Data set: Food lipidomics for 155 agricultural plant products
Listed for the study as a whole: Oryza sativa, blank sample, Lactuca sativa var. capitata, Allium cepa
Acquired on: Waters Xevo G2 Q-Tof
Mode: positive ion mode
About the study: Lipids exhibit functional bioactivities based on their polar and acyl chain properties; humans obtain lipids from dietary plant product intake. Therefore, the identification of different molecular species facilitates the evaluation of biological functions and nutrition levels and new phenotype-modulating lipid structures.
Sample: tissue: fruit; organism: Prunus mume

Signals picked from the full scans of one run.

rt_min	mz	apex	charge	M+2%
9.02	1387.2126	7.7e2	-	-
9.02	856.7684	7.6e2	1	-
9.02	139.1224	3.7e2	-	-
9.02	147.1194	3.5e2	-	-
9.06	163.1493	6.6e2	-	-
9.06	193.1960	6.5e2	-	-
9.06	882.7959	6.2e2	-	-
9.08	864.7889	1.1e3	-	-
9.08	1400.2106	9.9e2	-	-
9.08	177.1612	9.5e2	-	-
9.08	231.2012	4.7e2	-	-
9.08	1118.9910	4.2e2	-	-
9.08	686.6866	3.9e2	-	-
9.10	1048.8977	1.1e3	-	-
9.10	205.1954	9.8e2	-	-
9.10	1049.9178	7.0e2	-	-
9.10	712.5934	4.2e2	-	-
9.10	727.5922	3.6e2	-	-
9.11	1372.2532	1.1e3	-	-
9.13	943.8370	7.3e2	1	-
9.13	301.2165	6.3e2	-	-
9.13	1373.2897	4.6e2	-	-
9.13	756.5646	4.0e2	-	-
9.13	798.5263	4.0e2	-	-
9.15	872.7793	5.6e2	-	-
9.15	1347.2743	5.1e2	-	-
9.15	874.7735	4.7e2	-	-
9.18	648.6604	8.2e2	-	-
9.18	683.6389	5.8e2	-	-
9.18	758.5732	4.5e2	-	-
9.18	156.1367	3.6e2	-	-
9.18	665.6242	3.4e2	-	-
9.20	848.7498	6.7e2	-	-
9.20	979.8757	6.2e2	-	-
9.20	427.3861	5.4e2	-	-
9.20	742.7223	4.6e2	-	-
9.22	170.1277	1.1e3	-	-
9.22	1383.2702	1.1e3	-	-
9.22	896.7757	4.9e2	-	-
9.22	139.1251	3.4e2	-	-
